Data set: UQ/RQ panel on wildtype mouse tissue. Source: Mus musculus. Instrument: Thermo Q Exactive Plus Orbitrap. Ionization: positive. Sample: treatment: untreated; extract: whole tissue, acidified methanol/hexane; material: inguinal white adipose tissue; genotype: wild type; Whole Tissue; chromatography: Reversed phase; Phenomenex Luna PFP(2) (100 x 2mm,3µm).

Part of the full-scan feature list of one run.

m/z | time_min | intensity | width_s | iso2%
634.615 | 4.96 | 7.1e4 | 4 | 21
843.722 | 4.96 | 6.8e4 | 10 | -
675.499 | 4.96 | 5.6e4 | 6 | -
750.407 | 4.96 | 5.5e4 | 4 | 50
945.735 | 4.96 | 5.3e4 | 4 | -
886.749 | 4.97 | 8.2e5 | 9 | -
851.717 | 4.97 | 5.7e5 | 7 | 25
860.735 | 4.97 | 5.3e5 | 10 | -
932.801 | 4.97 | 1.9e5 | 4 | -
808.712 | 4.97 | 1.0e5 | 9 | -
831.680 | 4.97 | 8.4e4 | 7 | -
829.628 | 4.97 | 8.1e4 | 10 | -
912.752 | 4.98 | 1.1e6 | 6 | -
937.747 | 4.98 | 9.0e5 | 4 | 30
907.672 | 4.98 | 6.0e5 | 12 | -
933.688 | 4.98 | 4.6e5 | 12 | -
882.669 | 4.98 | 2.4e5 | 11 | -
953.721 | 4.98 | 1.8e5 | 4 | 54
855.644 | 4.98 | 1.7e5 | 11 | -
880.753 | 4.98 | 8.6e4 | 6 | -
833.722 | 4.98 | 7.0e4 | 19 | -
947.720 | 4.98 | 6.0e4 | 4 | -
610.185 | 4.99 | 3.4e6 | 4 | 44
911.731 | 4.99 | 1.2e6 | 4 | -
631.114 | 4.99 | 3.1e5 | 3 | 49
906.797 | 4.99 | 2.9e5 | 2 | -
927.705 | 4.99 | 2.5e5 | 5 | -
929.689 | 4.99 | 1.5e5 | 14 | -
611.630 | 4.99 | 8.2e4 | 17 | -
615.494 | 4.99 | 5.6e4 | 5 | -
797.639 | 5.00 | 5.4e4 | 7 | -
825.703 | 5.01 | 3.2e5 | 9 | -
621.544 | 5.01 | 5.1e4 | 5 | -
910.732 | 5.02 | 3.5e5 | 2 | -
603.528 | 5.02 | 2.6e5 | 34 | -
905.662 | 5.02 | 2.3e5 | 17 | -
900.770 | 5.02 | 1.2e5 | 7 | -
932.693 | 5.02 | 1.1e5 | 6 | -
957.691 | 5.02 | 1.1e5 | 22 | -
612.610 | 5.02 | 1.0e5 | 114 | -
875.751 | 5.02 | 9.0e4 | 4 | -
902.747 | 5.02 | 7.7e4 | 2 | -
960.717 | 5.02 | 7.6e4 | 7 | -
638.661 | 5.02 | 5.7e4 | 15 | -
941.722 | 5.04 | 2.0e5 | 22 | -
904.773 | 5.04 | 1.1e5 | 7 | -
963.789 | 5.04 | 5.6e4 | 7 | -
901.722 | 5.05 | 9.1e4 | 4 | -
967.733 | 5.05 | 9.1e4 | 17 | -
903.731 | 5.05 | 8.0e4 | 5 | -
631.631 | 5.05 | 6.1e4 | 7 | -
694.599 | 5.05 | 4.9e4 | 4 | -
648.630 | 5.06 | 1.4e5 | 9 | -
959.705 | 5.06 | 1.0e5 | 23 | -
964.805 | 5.06 | 5.5e4 | 9 | -
924.739 | 5.08 | 6.8e4 | 5 | -
630.619 | 5.09 | 1.3e5 | 9 | -
899.725 | 5.09 | 6.7e4 | 9 | -
871.741 | 5.10 | 1.3e5 | 17 | -
632.635 | 5.10 | 1.1e5 | 5 | -
961.736 | 5.10 | 9.6e4 | 7 | -
962.778 | 5.10 | 8.5e4 | 22 | -
604.607 | 5.10 | 6.5e4 | 4 | -
928.707 | 5.10 | 6.2e4 | 2 | -
947.672 | 5.10 | 5.7e4 | 6 | -
940.766 | 5.11 | 1.4e5 | 9 | -
845.738 | 5.11 | 8.1e4 | 10 | -
622.615 | 5.11 | 7.5e4 | 5 | -
846.739 | 5.11 | 7.4e4 | 10 | -
755.554 | 5.11 | 6.3e4 | 6 | -
734.629 | 5.11 | 5.7e4 | 4 | -
863.770 | 5.12 | 3.9e5 | 9 | -
836.738 | 5.12 | 2.8e5 | 12 | 14
600.512 | 5.12 | 7.2e4 | 4 | -
862.752 | 5.13 | 7.4e5 | 11 | -
815.682 | 5.13 | 8.4e4 | 10 | 21
858.691 | 5.14 | 1.4e5 | 5 | -
927.691 | 5.14 | 9.2e4 | 3 | -
708.618 | 5.14 | 8.0e4 | 6 | -
953.704 | 5.14 | 7.8e4 | 10 | -
606.621 | 5.14 | 7.7e4 | 4 | -
810.737 | 5.14 | 5.8e4 | 8 | -
883.679 | 5.15 | 5.3e5 | 15 | -
841.693 | 5.15 | 3.9e5 | 10 | -
931.674 | 5.15 | 2.2e5 | 18 | -
729.544 | 5.15 | 9.3e4 | 7 | -
906.678 | 5.15 | 9.2e4 | 9 | -
967.755 | 5.15 | 6.9e4 | 2 | -
961.716 | 5.15 | 6.7e4 | 12 | -
801.713 | 5.15 | 6.6e4 | 6 | -
935.708 | 5.16 | 7.2e5 | 9 | -
713.567 | 5.16 | 7.4e4 | 7 | -
966.782 | 5.16 | 5.7e4 | 4 | -
893.721 | 5.17 | 2.1e6 | 9 | -
919.735 | 5.17 | 1.3e6 | 7 | -
867.706 | 5.17 | 1.1e6 | 11 | -
909.694 | 5.17 | 1.0e6 | 12 | -
879.752 | 5.17 | 6.6e5 | 7 | -
703.530 | 5.17 | 8.4e4 | 4 | -
682.601 | 5.17 | 7.5e4 | 4 | -
687.558 | 5.17 | 7.1e4 | 4 | -
813.670 | 5.17 | 6.9e4 | 14 | -
888.767 | 5.18 | 1.3e6 | 10 | -
853.732 | 5.18 | 1.1e6 | 7 | 19
914.778 | 5.18 | 9.5e5 | 9 | -
889.781 | 5.18 | 7.1e5 | 3 | -
827.719 | 5.18 | 3.8e5 | 9 | 17
912.760 | 5.19 | 4.3e5 | 4 | -
939.765 | 5.19 | 4.0e5 | 6 | -
918.718 | 5.19 | 3.6e5 | 8 | -
923.739 | 5.19 | 1.5e5 | 8 | -
955.732 | 5.19 | 9.1e4 | 6 | -
835.734 | 5.19 | 8.7e4 | 6 | -
617.519 | 5.19 | 7.5e4 | 5 | -
913.754 | 5.20 | 7.0e5 | 5 | -
930.717 | 5.20 | 7.8e4 | 10 | -
945.755 | 5.22 | 9.7e4 | 10 | -
902.786 | 5.23 | 1.6e5 | 8 | -
903.763 | 5.23 | 9.0e4 | 9 | -
876.769 | 5.24 | 2.2e5 | 6 | 29
850.754 | 5.24 | 1.0e5 | 7 | 28
904.794 | 5.24 | 7.6e4 | 7 | -
943.743 | 5.25 | 2.0e5 | 7 | -
942.760 | 5.25 | 1.6e5 | 6 | -
963.680 | 5.26 | 1.6e5 | 4 | -
925.714 | 5.26 | 1.1e5 | 4 | -
964.700 | 5.26 | 9.0e4 | 3 | -
947.693 | 5.26 | 7.8e4 | 4 | -
927.701 | 5.27 | 9.4e4 | 12 | -
955.707 | 5.27 | 7.3e4 | 6 | 76
926.731 | 5.27 | 6.9e4 | 18 | -
949.687 | 5.27 | 6.6e4 | 12 | -
669.418 | 5.27 | 5.8e4 | 112 | -
618.618 | 5.27 | 5.3e4 | 7 | -
929.691 | 5.28 | 1.0e5 | 7 | -
900.776 | 5.28 | 8.1e4 | 7 | -
969.755 | 5.28 | 6.9e4 | 27 | -
951.726 | 5.28 | 6.3e4 | 6 | -
636.632 | 5.28 | 5.4e4 | 7 | -
879.712 | 5.29 | 1.0e5 | 4 | -
880.727 | 5.29 | 8.0e4 | 6 | -
906.687 | 5.29 | 6.9e4 | 14 | -
945.744 | 5.29 | 6.7e4 | 5 | -
875.765 | 5.29 | 6.1e4 | 10 | -
809.597 | 5.29 | 5.5e4 | 5 | -
864.769 | 5.31 | 9.0e5 | 9 | 18
838.760 | 5.31 | 1.9e5 | 9 | -
869.722 | 5.32 | 1.5e6 | 12 | -
843.709 | 5.32 | 3.4e5 | 9 | -
847.747 | 5.32 | 1.4e5 | 7 | -
845.728 | 5.32 | 7.1e4 | 10 | -
684.204 | 5.33 | 1.9e6 | 4 | 54
885.695 | 5.33 | 7.0e5 | 12 | -
615.579 | 5.33 | 2.9e5 | 13 | -
859.681 | 5.33 | 1.4e5 | 11 | -
915.724 | 5.33 | 1.2e5 | 2 | -
921.752 | 5.34 | 1.4e6 | 10 | 25
911.711 | 5.34 | 1.2e6 | 13 | 36
937.726 | 5.34 | 7.4e5 | 11 | -
916.802 | 5.34 | 7.3e5 | 10 | -
881.779 | 5.34 | 4.0e5 | 8 | -
601.521 | 5.34 | 3.6e5 | 9 | -
705.132 | 5.34 | 1.9e5 | 4 | 59
874.762 | 5.34 | 1.3e5 | 10 | -
963.714 | 5.34 | 7.3e4 | 6 | -
929.680 | 5.34 | 6.7e4 | 15 | -
895.737 | 5.35 | 2.4e6 | 12 | -
890.785 | 5.35 | 1.3e6 | 12 | -
873.763 | 5.35 | 1.4e5 | 14 | -
855.750 | 5.36 | 6.1e5 | 10 | -
616.581 | 5.36 | 1.4e5 | 12 | -
600.501 | 5.36 | 5.9e4 | 9 | -
934.693 | 5.38 | 2.0e5 | 12 | -
829.735 | 5.38 | 1.9e5 | 12 | -
860.723 | 5.38 | 1.3e5 | 6 | -
942.818 | 5.38 | 1.0e5 | 4 | -
947.773 | 5.38 | 7.1e4 | 9 | -
903.664 | 5.38 | 5.2e4 | 9 | -
891.718 | 5.39 | 6.6e5 | 3 | -
907.681 | 5.39 | 4.5e5 | 12 | -
887.735 | 5.39 | 2.4e5 | 4 | -
628.375 | 5.39 | 8.4e4 | 5 | -
638.659 | 5.39 | 5.1e4 | 14 | -
964.723 | 5.39 | 5.0e4 | 5 | -
840.693 | 5.40 | 5.8e4 | 4 | -
944.823 | 5.41 | 6.6e4 | 4 | -
867.706 | 5.42 | 8.0e5 | 9 | -
919.735 | 5.43 | 9.9e5 | 7 | -
862.755 | 5.43 | 4.3e5 | 8 | -
914.794 | 5.43 | 4.3e5 | 7 | -
634.650 | 5.43 | 7.7e4 | 7 | -
989.702 | 5.43 | 5.3e4 | 11 | -
891.778 | 5.44 | 3.4e5 | 3 | -
918.761 | 5.44 | 2.9e5 | 4 | -
940.683 | 5.44 | 2.0e5 | 4 | -
836.742 | 5.44 | 1.2e5 | 9 | -
899.747 | 5.44 | 1.1e5 | 3 | -
837.759 | 5.44 | 6.4e4 | 4 | -
901.723 | 5.44 | 5.3e4 | 6 | -
893.719 | 5.46 | 1.4e6 | 9 | -
888.772 | 5.46 | 6.9e5 | 7 | -
939.693 | 5.46 | 3.6e5 | 4 | -
883.674 | 5.46 | 3.5e5 | 7 | -
632.638 | 5.46 | 1.4e5 | 8 | -
887.681 | 5.46 | 1.3e5 | 4 | -
905.673 | 5.46 | 7.4e4 | 6 | -
617.513 | 5.46 | 7.1e4 | 11 | -
930.830 | 5.46 | 6.3e4 | 2 | -
650.645 | 5.47 | 1.5e5 | 7 | 12
951.725 | 5.47 | 1.2e5 | 6 | -
699.603 | 5.47 | 7.2e4 | 6 | -
952.740 | 5.47 | 6.3e4 | 9 | -
904.803 | 5.49 | 1.2e5 | 7 | 24
883.694 | 5.50 | 3.6e5 | 6 | -
965.699 | 5.50 | 3.6e5 | 5 | 38
910.706 | 5.50 | 3.2e5 | 10 | -
944.773 | 5.50 | 2.7e5 | 5 | 34
925.725 | 5.50 | 2.1e5 | 7 | -
949.720 | 5.50 | 1.8e5 | 6 | -
879.766 | 5.51 | 5.5e4 | 12 | -
943.734 | 5.51 | 5.1e4 | 4 | -
878.784 | 5.52 | 1.1e5 | 9 | -
931.678 | 5.52 | 9.8e4 | 47 | -
915.704 | 5.53 | 1.9e5 | 2 | -
931.696 | 5.53 | 1.1e5 | 6 | -
902.793 | 5.54 | 7.6e4 | 3 | -
901.749 | 5.54 | 6.0e4 | 4 | -
852.771 | 5.54 | 5.2e4 | 7 | -
893.701 | 5.55 | 4.1e5 | 4 | -
882.703 | 5.55 | 9.1e4 | 4 | -
837.626 | 5.55 | 7.5e4 | 7 | -
875.785 | 5.56 | 7.7e4 | 13 | -
914.748 | 5.57 | 3.2e5 | 7 | -
876.778 | 5.57 | 1.1e5 | 12 | -
816.715 | 5.57 | 7.4e4 | 6 | 26
811.614 | 5.57 | 7.0e4 | 7 | -
839.656 | 5.57 | 5.6e4 | 4 | -
821.667 | 5.57 | 4.9e4 | 5 | -
868.729 | 5.58 | 3.3e5 | 10 | -
889.683 | 5.58 | 2.7e5 | 11 | -
916.672 | 5.59 | 2.7e5 | 6 | -
873.707 | 5.59 | 2.3e5 | 4 | -
894.742 | 5.60 | 6.7e5 | 6 | -
915.681 | 5.60 | 4.7e5 | 10 | -
899.727 | 5.60 | 4.6e5 | 6 | -
900.719 | 5.60 | 2.6e5 | 6 | -
917.689 | 5.60 | 1.9e5 | 7 | -
842.721 | 5.60 | 1.5e5 | 7 | -
863.639 | 5.60 | 1.3e5 | 12 | -
847.680 | 5.60 | 9.0e4 | 6 | -
877.757 | 5.60 | 7.5e4 | 4 | -
849.771 | 5.60 | 6.0e4 | 10 | -
785.603 | 5.60 | 5.4e4 | 7 | -
850.764 | 5.61 | 5.8e4 | 11 | -
865.673 | 5.62 | 1.1e5 | 11 | -
871.739 | 5.63 | 7.5e5 | 12 | -
887.710 | 5.63 | 3.1e5 | 12 | -
882.677 | 5.63 | 7.2e4 | 5 | -
949.776 | 5.63 | 5.7e4 | 4 | -
939.741 | 5.64 | 3.3e5 | 16 | -
965.724 | 5.64 | 5.1e4 | 4 | -
897.754 | 5.65 | 1.3e6 | 12 | -
923.770 | 5.65 | 7.2e5 | 17 | 27
857.778 | 5.65 | 1.2e5 | 9 | -
892.811 | 5.66 | 5.1e5 | 11 | -
918.832 | 5.66 | 3.0e5 | 12 | -
867.784 | 5.66 | 1.5e5 | 6 | -
913.725 | 5.67 | 5.3e5 | 14 | -
866.792 | 5.67 | 3.5e5 | 9 | -
845.733 | 5.67 | 9.6e4 | 11 | -
944.851 | 5.68 | 6.0e4 | 7 | -
894.728 | 5.69 | 4.2e5 | 6 | -
919.720 | 5.69 | 3.2e5 | 4 | -
916.828 | 5.69 | 2.2e5 | 5 | -
917.812 | 5.69 | 1.2e5 | 9 | -
893.707 | 5.70 | 4.9e5 | 4 | -
890.798 | 5.72 | 3.5e5 | 10 | -
891.790 | 5.72 | 1.7e5 | 9 | -
921.756 | 5.73 | 6.9e5 | 14 | -
896.743 | 5.73 | 6.4e5 | 12 | -
883.688 | 5.73 | 1.5e5 | 9 | -
881.658 | 5.73 | 1.1e5 | 35 | -
614.625 | 5.73 | 8.3e4 | 224 | -
953.722 | 5.73 | 5.2e4 | 6 | -
903.697 | 5.73 | 5.0e4 | 4 | -
949.780 | 5.75 | 5.4e4 | 6 | -
864.779 | 5.76 | 1.8e5 | 10 | -
894.743 | 5.77 | 2.8e5 | 4 | -
899.720 | 5.78 | 2.4e5 | 4 | -
916.687 | 5.78 | 1.6e5 | 5 | -
883.662 | 5.80 | 1.0e5 | 3 | -
967.715 | 5.82 | 3.9e5 | 6 | 36
951.742 | 5.82 | 2.8e5 | 6 | 36
946.791 | 5.82 | 2.5e5 | 6 | 29
941.701 | 5.83 | 5.5e5 | 10 | -
925.730 | 5.83 | 3.8e5 | 9 | 40
920.766 | 5.83 | 3.5e5 | 9 | -
944.688 | 5.83 | 6.4e4 | 4 | -
890.781 | 5.86 | 6.8e4 | 10 | -
929.685 | 5.90 | 5.8e4 | 7 | -
949.702 | 5.90 | 4.9e4 | 5 | -
917.700 | 5.91 | 9.8e5 | 9 | -
901.728 | 5.91 | 6.9e5 | 9 | -
896.767 | 5.91 | 6.8e5 | 8 | -
870.754 | 5.91 | 4.9e5 | 11 | -
892.686 | 5.91 | 4.5e5 | 11 | -
865.671 | 5.91 | 3.3e5 | 10 | -
844.741 | 5.91 | 2.4e5 | 8 | 21
849.698 | 5.91 | 2.4e5 | 9 | -
899.776 | 5.91 | 2.0e5 | 17 | -
839.659 | 5.91 | 1.3e5 | 11 | -
879.771 | 5.91 | 7.6e4 | 6 | -
823.687 | 5.92 | 8.8e4 | 7 | -
818.727 | 5.92 | 7.7e4 | 6 | 26
903.738 | 5.94 | 1.5e5 | 9 | -
900.782 | 5.94 | 1.0e5 | 17 | -
891.684 | 5.95 | 7.9e5 | 12 | -
920.708 | 5.95 | 1.4e5 | 7 | -
797.677 | 5.95 | 5.5e4 | 6 | -
813.640 | 5.96 | 6.7e4 | 9 | -
853.746 | 5.97 | 6.4e4 | 12 | -
875.712 | 5.98 | 5.2e5 | 11 | 21
758.223 | 5.99 | 9.6e5 | 7 | 62
873.773 | 5.99 | 5.0e4 | 15 | -
779.152 | 6.01 | 6.3e4 | 7 | 76
884.684 | 6.02 | 9.0e4 | 15 | -
612.621 | 6.02 | 7.5e4 | 3 | -
882.665 | 6.02 | 7.1e4 | 30 | -
916.698 | 6.02 | 6.4e4 | 18 | -
942.747 | 6.02 | 4.9e4 | 6 | -
948.821 | 6.05 | 5.9e4 | 10 | -
949.820 | 6.06 | 7.7e4 | 6 | -
923.782 | 6.08 | 3.1e5 | 17 | -
926.798 | 6.08 | 8.3e4 | 7 | -
920.695 | 6.08 | 7.8e4 | 7 | -
612.606 | 6.09 | 6.2e4 | 5 | -
892.697 | 6.11 | 1.0e5 | 4 | -
640.589 | 6.12 | 1.2e5 | 17 | 10
890.722 | 6.13 | 5.4e4 | 4 | -
905.676 | 6.14 | 1.4e5 | 7 | -
889.702 | 6.14 | 1.2e5 | 9 | -
863.710 | 6.14 | 9.2e4 | 7 | -
884.694 | 6.14 | 5.3e4 | 6 | -
886.689 | 6.14 | 4.9e4 | 4 | -
853.663 | 6.14 | 4.9e4 | 7 | -
879.675 | 6.15 | 1.1e5 | 10 | -
858.777 | 6.15 | 5.4e4 | 5 | -
906.671 | 6.19 | 5.9e4 | 4 | -
953.758 | 6.23 | 1.6e5 | 7 | 30
948.814 | 6.23 | 1.0e5 | 7 | -
943.716 | 6.24 | 3.4e5 | 16 | -
927.744 | 6.24 | 2.5e5 | 17 | 31
969.731 | 6.24 | 2.2e5 | 6 | 36
946.711 | 6.24 | 5.2e4 | 6 | -
886.701 | 6.25 | 5.5e4 | 23 | -
919.717 | 6.32 | 1.1e6 | 9 | -
898.788 | 6.32 | 6.6e5 | 7 | 27
903.745 | 6.32 | 6.6e5 | 9 | 22
601.523 | 6.32 | 2.1e5 | 7 | -
894.706 | 6.33 | 6.9e5 | 12 | -
868.694 | 6.33 | 2.8e5 | 12 | -
881.760 | 6.33 | 5.3e4 | 6 | -
665.461 | 6.33 | 5.0e4 | 174 | -
872.772 | 6.34 | 6.8e5 | 9 | 22
846.757 | 6.35 | 2.6e5 | 9 | 23
855.763 | 6.35 | 7.3e4 | 4 | -
851.715 | 6.38 | 2.7e5 | 10 | -
853.736 | 6.38 | 5.7e4 | 10 | -
893.703 | 6.39 | 1.2e6 | 12 | -
877.728 | 6.39 | 7.0e5 | 12 | -
867.691 | 6.39 | 4.4e5 | 14 | -
879.752 | 6.39 | 1.5e5 | 12 | -
841.678 | 6.39 | 1.4e5 | 10 | -
825.707 | 6.39 | 9.6e4 | 9 | 16
820.742 | 6.39 | 8.6e4 | 9 | -
925.719 | 6.39 | 5.4e4 | 9 | -
612.610 | 6.41 | 8.9e4 | 214 | -
941.723 | 6.50 | 5.2e4 | 17 | -
971.746 | 6.51 | 6.0e4 | 20 | -
955.778 | 6.51 | 5.4e4 | 18 | -
905.653 | 6.53 | 8.4e4 | 10 | -
610.579 | 6.55 | 7.2e4 | 36 | -
925.789 | 6.55 | 6.4e4 | 10 | -
945.734 | 6.56 | 1.5e5 | 12 | 40
924.812 | 6.56 | 9.4e4 | 8 | -
929.769 | 6.57 | 1.3e5 | 12 | -
892.712 | 6.60 | 1.4e5 | 11 | -
908.693 | 6.61 | 1.4e5 | 18 | -
880.631 | 6.61 | 6.4e4 | 14 | -
886.782 | 6.61 | 5.3e4 | 6 | -
865.718 | 6.62 | 1.7e5 | 6 | -
860.779 | 6.63 | 6.9e4 | 7 | 38
929.749 | 6.63 | 5.7e4 | 4 | -
668.621 | 6.66 | 1.9e5 | 19 | 13
881.687 | 6.66 | 1.8e5 | 6 | -
638.609 | 6.66 | 1.6e5 | 17 | -
879.626 | 6.66 | 9.2e4 | 9 | -
855.674 | 6.67 | 8.2e4 | 6 | 57
839.719 | 6.67 | 6.5e4 | 5 | -
881.668 | 6.71 | 1.4e5 | 4 | -
